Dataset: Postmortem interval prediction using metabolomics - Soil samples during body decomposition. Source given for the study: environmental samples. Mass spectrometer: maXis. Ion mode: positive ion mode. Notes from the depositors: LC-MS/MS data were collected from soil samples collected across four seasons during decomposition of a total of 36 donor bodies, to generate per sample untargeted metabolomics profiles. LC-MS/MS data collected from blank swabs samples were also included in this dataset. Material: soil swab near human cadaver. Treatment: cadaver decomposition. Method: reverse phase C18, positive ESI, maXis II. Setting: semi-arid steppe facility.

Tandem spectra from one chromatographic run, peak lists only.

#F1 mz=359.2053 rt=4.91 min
83.0877:111 105.0303:165 135.0788:87 151.1004:145 153.0863:283 159.1078:100 163.0515:129 163.0749:999 164.0742:109 165.0939:96 179.1059:87 184.1401:111 185.0867:90 189.1048:129 197.1180:226 200.1516:115 209.0640:103 211.1124:93 217.0763:88 223.1247:93 227.1437:87 236.1312:100 240.1586:111 247.0839:165 251.0774:97 293.1912:121 293.2157:174 303.2409:112 313.1638:174 322.2469:93 339.2443:115 341.1906:380 341.2299:85 357.2251:247 357.3156:88 359.2093:667

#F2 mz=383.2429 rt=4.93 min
88.1118:189 119.0874:155 130.0909:173 148.0608:292 153.0931:186 165.1250:158 169.1232:145 193.1312:153 209.0666:186 209.1272:181 210.1509:236 213.1148:168 220.1272:194 221.0856:145 223.1079:153 240.1694:148 243.1366:161 266.1719:161 289.1506:179 293.1084:153 295.2187:163 304.1606:153 336.2431:189 347.2108:163 349.2419:223 353.1699:163 364.2524:163 365.1907:155 365.2226:505 366.2618:230 367.1929:189 367.2441:192 381.1201:207 381.1858:999 381.2259:849 381.3030:233

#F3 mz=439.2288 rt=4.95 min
114.1276:65 117.0942:62 121.0647:62 139.0562:69 143.1090:59 154.0746:64 177.0884:63 177.1312:80 181.0915:75 183.0977:93 185.0824:66 198.1156:64 207.1380:70 223.0959:63 223.1312:63 234.1708:67 237.0695:60 267.1039:66 293.1889:162 293.2161:61 302.1997:61 306.2322:60 311.2303:89 317.2081:103 336.1458:119 337.2513:64 384.2624:74 422.2351:66 422.3024:113 423.2604:61 424.2760:81 437.2186:189 437.2572:210 437.2896:216 437.3411:119 439.2305:999

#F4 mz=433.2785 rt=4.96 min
121.0624:96 123.0766:103 137.0456:414 140.0387:128 179.1478:107 183.1148:114 187.1077:98 189.1111:255 192.1708:110 213.1234:93 225.0627:120 228.1955:115 229.1431:216 244.1550:100 244.2080:92 260.1318:96 262.1892:96 263.1684:201 269.1187:100 275.1661:96 277.1758:114 287.1409:109 335.1447:143 352.2157:95 354.3435:104 360.1966:98 385.1595:101 415.2537:292 417.2333:98 430.2688:107 430.3233:142 431.2031:216 431.2432:230 431.2989:135 431.3450:285 433.2845:999

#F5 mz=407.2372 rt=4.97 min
117.0931:21 121.0686:20 125.0991:22 129.0711:19 208.1390:23 218.1463:22 221.1439:20 229.1218:24 236.1426:22 245.1041:24 251.0985:21 264.1690:30 268.2127:22 275.1996:25 277.2079:22 278.2133:18 279.1345:28 308.0733:18 317.2218:29 321.1773:23 325.2246:20 335.2800:21 337.0989:23 353.2071:19 360.2876:24 365.1523:18 368.1783:19 371.2422:22 388.2196:19 388.2532:21 391.2585:24 391.3204:35 393.3249:21 405.2215:196 405.3152:39 407.2391:999

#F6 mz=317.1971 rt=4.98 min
86.1023:51 95.0624:82 95.0858:49 97.8754:61 99.0815:39 105.0363:89 107.0836:53 129.0915:464 130.0934:77 131.1048:46 149.0592:999 150.0626:168 163.1118:38 163.1344:101 167.0911:45 167.1383:39 171.1002:60 189.1142:63 191.1477:39 199.1694:42 211.1334:77 228.1882:44 229.1407:414 230.1296:68 242.1957:38 245.2370:41 264.2368:65 279.2264:61 281.2659:66 297.2442:60 298.1729:39 299.1741:79 299.2318:49 299.2874:40 309.0979:42 315.1927:49

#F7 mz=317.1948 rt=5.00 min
98.0886:54 113.0958:43 124.1227:41 129.0913:347 130.0892:92 141.0556:45 141.0902:46 141.1354:47 149.0594:999 150.0391:91 150.0628:335 168.1030:40 173.0817:44 175.0964:45 175.1455:66 179.1501:46 180.1389:39 181.0397:42 189.1233:51 199.1498:62 200.1167:66 207.0999:41 229.1436:377 230.1444:55 245.2322:69 247.0814:39 248.1673:50 251.1976:57 252.1500:45 263.2353:64 281.2367:45 299.1612:111 299.1900:82 299.2501:132 300.2626:80 301.2141:111

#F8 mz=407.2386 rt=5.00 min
79.9996:43 95.0505:51 135.1153:52 137.0597:63 137.0944:64 147.1206:66 169.1900:50 173.0918:51 175.0903:68 189.0183:47 222.0903:66 233.0826:53 239.1012:61 239.1483:66 247.0997:88 248.1673:50 253.1433:54 255.1165:47 269.1062:50 269.1426:46 270.1402:50 279.1479:48 290.2504:50 291.2329:45 294.1666:59 310.3052:54 319.1891:59 321.1613:61 353.2789:71 360.2426:45 371.1306:61 387.2178:59 389.2425:72 405.2270:427 405.3141:47 407.2399:999

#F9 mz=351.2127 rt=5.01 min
92.0558:61 107.0804:68 121.0996:89 133.1014:58 137.0472:68 149.1261:114 153.0919:68 163.0964:80 173.1303:59 177.1301:58 191.1105:62 197.0668:63 197.1168:68 226.9627:65 227.1874:75 233.1202:82 240.0513:59 241.1757:72 241.2005:64 242.1324:65 249.2202:85 267.0290:61 275.1299:168 291.1997:66 293.1706:64 307.2016:79 313.2272:89 332.1752:70 333.2097:112 333.2473:74 335.2285:85 336.2131:71 349.1161:60 349.1984:610 349.2654:181 351.2119:999

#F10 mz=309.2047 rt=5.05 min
81.0359:236 91.0510:289 105.0690:310 113.0634:285 117.0695:289 121.1033:317 127.0713:239 133.0964:211 139.1120:359 151.0780:225 151.1154:253 161.0956:267 165.0700:390 165.0929:274 165.1307:232 169.1281:267 181.1240:232 183.1205:236 189.1158:236 190.1388:215 193.1049:222 224.1334:243 229.0507:243 237.1895:215 246.1927:352 249.1911:218 275.1815:380 282.0666:271 288.0786:215 289.1866:411 291.1311:239 291.1937:999 292.1945:324 293.2160:792 306.2092:225 307.1637:380

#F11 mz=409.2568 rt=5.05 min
85.1038:141 123.0465:139 123.1162:150 148.0611:173 161.0569:145 162.0868:156 163.1133:186 176.0801:145 182.0891:154 191.1016:137 192.0638:152 210.1612:178 241.1830:141 250.1584:128 251.1129:192 259.2097:135 261.2217:158 262.1061:210 265.2194:128 279.1574:169 290.1776:128 293.2022:150 295.2285:158 301.1836:130 307.2295:135 318.2040:165 320.1839:128 381.2486:169 387.1973:169 390.2254:152 391.2403:133 391.2771:145 392.2413:143 393.2280:148 407.2392:999 407.3220:218

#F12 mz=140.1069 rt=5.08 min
79.0525:144 93.0691:205 140.1085:999

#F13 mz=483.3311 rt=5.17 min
111.0841:647 137.0632:374 139.1096:395 144.0997:379 147.1116:353 156.1397:379 157.0906:374 171.1102:358 173.1376:401 189.1121:999 209.1599:502 247.1404:363 268.9267:369 280.1804:390 284.1135:358 293.1612:363 293.2072:705 295.2081:780 296.2219:614 330.2340:374 331.1615:406 351.1970:390 363.1715:385 365.2289:374 432.2885:369 448.2907:363 463.2594:486 463.3133:358 464.3416:374 480.2570:379 480.3248:716 480.3703:379 481.2386:882 481.2649:850 481.3293:796 483.3283:769

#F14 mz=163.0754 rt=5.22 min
104.9701:76 105.0321:354 163.0727:999

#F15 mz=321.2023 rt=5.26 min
91.0542:43 93.0228:42 95.0632:38 95.0888:41 112.0829:70 121.1058:37 129.0293:32 143.1180:30 159.0843:32 169.0904:31 171.0523:35 174.0968:28 177.0897:38 182.0804:28 192.0874:26 200.1432:28 207.1425:27 215.1564:33 232.2195:36 233.1608:30 259.1595:27 267.1417:34 267.1725:26 275.1780:28 276.1714:34 277.1787:38 285.1685:26 285.2091:32 301.2443:28 302.2053:32 303.2123:34 304.1857:46 319.1598:51 319.2333:44 319.2803:38 321.2016:999

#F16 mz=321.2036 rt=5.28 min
95.0620:87 109.0293:85 121.0645:81 121.1024:88 128.1153:79 142.0799:69 165.0964:89 169.0846:75 185.1193:64 187.0895:73 189.1120:92 190.0475:79 191.0640:76 192.1138:81 201.1387:70 203.1319:68 207.1198:68 221.1000:91 224.2446:81 225.1734:79 229.1488:79 246.1318:95 247.1357:76 249.1626:80 275.1959:92 297.9846:79 302.1235:91 302.1842:103 303.1376:80 303.1958:114 304.1818:76 305.1731:110 319.1666:155 319.2136:68 319.2394:73 321.2047:999

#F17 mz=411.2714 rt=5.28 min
97.0606:87 97.0793:69 98.0606:73 99.0746:100 102.0500:90 148.0614:143 151.1029:69 153.0902:76 161.1383:80 168.0782:86 174.1099:69 178.1086:98 238.1545:89 243.0863:87 248.1677:100 253.1494:110 257.0468:89 277.2186:104 283.1056:106 291.1941:90 293.2084:80 295.1542:225 309.1672:132 321.0610:83 335.2404:79 375.3152:118 389.2237:90 392.2614:71 393.2130:81 393.2746:133 394.2394:76 409.1575:81 409.2574:418 409.3102:113 409.3601:113 411.2772:999

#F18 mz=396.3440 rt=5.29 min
111.0278:82 123.0829:87 155.1044:76 163.1111:93 165.0764:72 167.0758:89 167.1077:79 177.1225:194 195.0771:111 212.2245:82 213.1609:80 221.1579:125 223.1258:93 225.1382:79 238.1500:76 239.1446:76 240.1826:86 255.0879:97 267.1683:74 281.1268:75 292.2245:72 303.2307:85 305.2283:105 307.1391:107 311.1901:75 332.2416:72 346.1848:80 348.2675:80 361.1757:107 361.2404:87 369.2153:100 377.2730:94 379.2273:80 394.2626:251 394.3511:168 396.3468:999

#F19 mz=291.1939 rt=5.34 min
81.9443:41 83.0857:35 99.0788:53 109.0987:55 121.0621:39 129.0576:47 137.0974:45 143.1118:44 161.0772:40 161.0968:56 165.0921:57 166.1040:37 175.0898:54 175.1180:104 177.0922:38 179.1060:37 185.1231:37 189.1220:40 193.1215:151 205.1458:36 207.1407:47 211.2023:44 231.0016:37 231.0989:42 245.1918:51 250.1666:39 263.1387:35 263.2250:36 271.1697:37 273.1793:101 274.1860:116 274.2075:77 275.1979:85 276.1981:48 289.1774:35 291.1906:999

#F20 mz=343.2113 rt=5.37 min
95.0867:94 105.0351:595 109.0995:60 125.1035:65 133.1036:93 149.0534:150 151.0521:53 154.1212:128 163.0751:999 163.1147:87 164.0771:170 169.1160:137 173.1172:146 181.1221:61 187.0996:69 189.1168:140 212.9822:59 213.1445:58 215.0810:52 215.1260:274 216.1302:66 227.1257:129 228.1336:56 229.1477:74 249.2265:54 251.1975:124 271.0133:62 283.0255:286 323.2134:84 323.2430:54 325.1968:403 325.2346:277 326.1917:108 326.2327:140 341.1875:61 341.2549:59

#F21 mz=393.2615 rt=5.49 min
99.0774:26 115.0407:29 159.0155:38 165.1243:39 166.1357:33 167.0738:28 171.1207:27 175.1515:30 181.1182:33 189.0703:33 189.0951:33 192.1327:28 195.1366:29 200.1055:30 218.1499:36 223.1279:27 235.1314:26 259.1017:29 260.0268:32 261.1447:28 265.1157:26 285.2274:35 296.1910:26 336.2136:27 341.1934:26 348.2580:31 348.2869:40 349.1669:29 350.1635:33 350.2682:31 359.2831:30 374.2107:32 391.1890:50 391.2210:43 391.2498:53 393.2617:999

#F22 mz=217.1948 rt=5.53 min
99.0273:69 104.8800:69 105.0331:178 119.0819:169 123.1221:74 133.0927:66 136.1143:77 153.0539:65 161.1323:101 174.0720:78 175.1484:104 179.0062:86 197.0180:65 215.0189:69 217.1935:999

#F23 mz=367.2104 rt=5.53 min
95.0090:70 109.0258:44 117.0661:44 121.0529:34 149.0609:68 153.0446:35 158.1056:34 163.1136:49 167.1463:43 171.1211:49 175.1123:105 193.1212:55 195.1032:67 205.1077:42 207.0999:293 211.0948:59 221.1093:76 223.1237:41 235.2016:37 238.1352:41 245.2160:49 261.1599:35 267.1993:41 277.1334:44 291.1912:242 294.2218:41 348.2242:39 349.1835:64 349.2198:66 349.2373:75 350.2133:67 351.2554:83 365.0822:145 365.1302:999 365.2012:105 365.3248:40

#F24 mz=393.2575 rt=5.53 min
95.0859:27 98.0323:20 99.0758:24 111.0433:29 123.1153:26 129.0943:25 130.0512:24 138.0835:20 147.1210:24 153.0312:24 156.0727:38 179.0899:21 181.1230:23 189.1297:28 192.1720:21 197.0433:21 199.1137:20 201.0348:23 221.0867:28 232.1533:22 235.1291:30 261.1385:20 267.1989:23 273.2212:24 285.0569:21 290.1788:24 303.2488:22 309.1877:21 330.2470:50 348.2332:43 375.3452:22 377.2761:29 391.2264:48 391.2692:34 391.3180:35 393.2572:999

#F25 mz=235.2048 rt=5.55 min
81.0703:56 89.8839:14 93.0666:74 94.0790:41 95.0776:46 96.0880:40 105.0669:39 119.0887:60 121.0974:85 122.1026:39 123.0744:16 133.1025:59 134.0989:32 147.1105:60 151.1488:84 163.1520:33 165.1115:25 165.1335:39 175.1524:18 189.1488:29 190.1696:47 191.1790:78 207.1048:38 217.0616:33 217.1929:200 218.2009:27 219.1153:39 219.1580:23 219.2017:26 235.2018:999

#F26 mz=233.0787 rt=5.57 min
91.0551:544 93.0184:573 95.0786:441 105.0154:272 105.0304:492 109.0818:522 122.0849:661 149.0110:456 161.1156:389 171.9864:264 191.1972:477 193.0244:294 197.0098:338 217.1991:999 231.0877:81

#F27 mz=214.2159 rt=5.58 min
97.1027:31 107.0396:41 109.0960:49 119.0869:69 151.0644:56 155.1156:36 161.1292:27 161.9964:39 173.1073:50 193.1017:74 197.1496:59 199.1694:36 214.2158:999

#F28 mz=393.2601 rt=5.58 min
91.0511:27 107.0835:30 110.0648:49 121.0999:40 127.1033:27 145.0941:27 149.0625:26 153.0966:34 155.1088:29 163.0761:29 181.1223:26 185.1404:45 201.1203:27 204.0709:31 206.1289:34 221.1071:30 224.1597:37 228.1156:32 237.1322:32 279.2309:28 292.2070:37 303.2123:37 314.1649:28 317.3042:32 329.1645:29 329.2118:29 330.1717:27 330.2517:27 348.2555:35 357.2015:28 362.4206:28 376.2499:39 391.2407:151 391.3082:34 391.3379:28 393.2609:999

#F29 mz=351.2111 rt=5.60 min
107.0833:534 109.0982:347 121.0246:382 129.0763:444 134.0492:513 164.0708:402 168.1398:444 180.1109:368 194.1108:562 207.0743:472 211.1240:576 213.1525:437 225.1139:361 233.0823:770 236.1625:368 237.0612:347 239.1263:451 247.1729:347 251.2154:527 261.2157:527 263.2579:368 277.2272:388 279.2371:368 291.2293:631 293.2040:354 315.1865:361 316.2160:382 324.2729:347 333.1842:472 333.2059:472 335.2161:527 347.1479:430 349.1755:902 349.2088:950 349.2301:999 349.3117:354

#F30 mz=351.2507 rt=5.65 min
83.0889:116 95.0551:122 119.0873:101 125.0990:152 162.0821:127 166.0809:123 167.0623:191 177.1540:101 179.1446:318 195.0993:254 203.1118:116 211.0949:144 221.1139:101 235.0858:123 239.1198:107 246.0777:123 258.1277:135 269.1006:131 275.2072:133 277.1722:105 277.2110:170 279.2361:178 290.1989:107 293.2087:122 313.1757:109 315.7147:116 333.2444:150 333.2816:110 335.1777:114 335.1977:148 335.2222:211 335.2717:107 349.1499:122 349.1827:503 349.2383:155 351.2480:999

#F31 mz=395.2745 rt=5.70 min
93.0664:29 97.1008:34 109.0953:23 119.0847:31 123.1170:33 155.1053:29 161.0895:27 165.1122:23 165.1322:23 170.0937:22 173.1336:22 176.0694:22 179.1278:29 221.1868:34 224.1999:47 225.0199:29 227.1496:27 250.1479:57 256.2751:29 282.1886:23 288.2085:29 303.2244:47 304.2460:32 319.2022:23 319.2683:23 351.2603:23 359.2128:25 361.2436:25 367.2664:31 375.2343:22 376.2839:55 380.2180:25 393.2232:90 393.2620:43 393.3318:68 395.2754:999

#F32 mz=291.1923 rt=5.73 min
99.0757:6 113.0959:6 119.0364:6 121.0546:6 121.1016:6 137.0969:13 149.0864:7 157.1152:5 159.0793:7 159.1192:10 163.1142:10 165.1198:14 178.1353:7 179.1410:5 181.1279:9 193.0927:5 193.1255:17 207.1247:9 214.9482:7 219.1624:10 223.1330:15 235.1452:7 235.1894:6 245.1933:6 247.2037:7 265.2212:6 273.1834:5 275.1655:16 275.2023:53 289.1967:5 291.1913:999

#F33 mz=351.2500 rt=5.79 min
95.0454:155 113.0571:75 123.0076:110 128.0833:58 151.1144:61 163.1046:76 175.0950:68 177.1252:58 179.1142:56 179.1438:196 183.1014:59 185.1089:56 189.1245:83 196.1771:57 207.1640:77 229.1393:61 237.1850:60 247.2094:118 251.0987:69 251.1317:63 260.2119:76 271.2046:80 275.1990:312 277.2079:77 293.2088:106 294.2016:59 295.1409:56 305.1856:75 307.2636:65 315.2258:58 332.2159:70 333.2121:88 334.2536:73 337.2315:59 349.2277:99 351.2471:999

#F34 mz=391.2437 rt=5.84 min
95.0844:181 97.1018:170 110.1074:71 114.9961:88 121.1008:150 139.1061:63 153.1264:63 163.1010:95 173.1147:100 180.1400:100 200.1537:76 209.0758:63 213.1485:388 220.1671:72 223.2088:100 233.2102:76 241.1347:91 242.1372:61 245.2257:88 246.2261:112 247.1461:70 260.2182:87 263.2326:398 275.2018:99 277.1065:67 319.2184:69 325.1329:59 337.2779:149 345.3329:65 355.2809:141 371.2498:91 374.2787:97 375.2759:66 389.2530:62 389.3276:65 391.2386:999

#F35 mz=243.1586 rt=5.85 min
90.0540:29 91.0394:39 105.0675:34 107.0918:8 109.0986:38 121.1322:16 123.1078:85 123.9962:26 131.0912:31 141.1188:26 147.1189:42 150.1410:33 152.1097:29 159.1223:42 161.0938:23 169.0956:14 169.1300:70 180.1875:30 187.0915:20 187.1160:74 187.1361:156 192.1458:26 243.1594:999

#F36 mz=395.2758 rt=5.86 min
86.0583:24 100.0813:21 107.0309:21 141.1225:21 149.0306:26 177.1542:21 190.1049:21 193.1565:22 193.1850:30 194.1644:21 198.0483:21 210.1457:21 224.1739:25 224.2007:47 245.0240:22 249.1009:31 253.1667:22 254.1358:22 256.1231:26 261.1884:26 276.2072:24 276.2708:24 277.1996:32 283.1379:21 287.2094:21 295.2014:21 297.2451:33 333.2399:21 376.2054:22 377.2656:23 378.3178:27 379.1888:26 379.2881:28 387.2372:27 393.2617:317 395.2773:999

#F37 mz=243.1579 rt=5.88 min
97.0872:111 107.0607:142 125.0932:107 131.0844:98 143.0865:121 152.0409:88 173.1388:78 180.1052:82 187.1414:148 188.1190:90 189.1627:117 190.0934:31 198.1424:86 224.1319:100 225.1363:100 227.2043:107 243.1562:999

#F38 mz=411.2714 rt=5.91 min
95.0743:22 97.0179:23 99.0406:24 111.0824:24 149.1369:26 156.0371:37 169.0101:24 169.0474:233 170.0432:26 171.0512:23 183.0370:22 183.0622:29 188.0303:50 224.1989:73 225.0938:24 225.1939:26 229.1231:22 241.1023:80 253.1394:39 255.1110:34 257.1309:41 270.1335:23 278.2062:23 281.1416:37 282.1302:25 295.1531:100 296.1636:27 314.2451:24 365.2760:29 391.2867:37 393.2625:52 394.2679:33 395.2713:25 409.2566:29 409.2930:31 411.2679:999

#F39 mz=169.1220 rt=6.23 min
95.0821:81 97.1017:168 107.0863:139 109.1014:100 109.1153:134 123.0966:100 123.1173:273 125.0922:98 127.0724:83 133.0695:98 133.1008:185 151.1057:170 169.1245:999

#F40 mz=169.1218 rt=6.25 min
81.0115:181 82.0756:176 85.0634:328 91.0559:167 93.0695:199 98.0361:187 105.0717:144 109.0988:132 123.0061:155 123.1166:222 124.0911:150 151.1062:513 169.1196:999
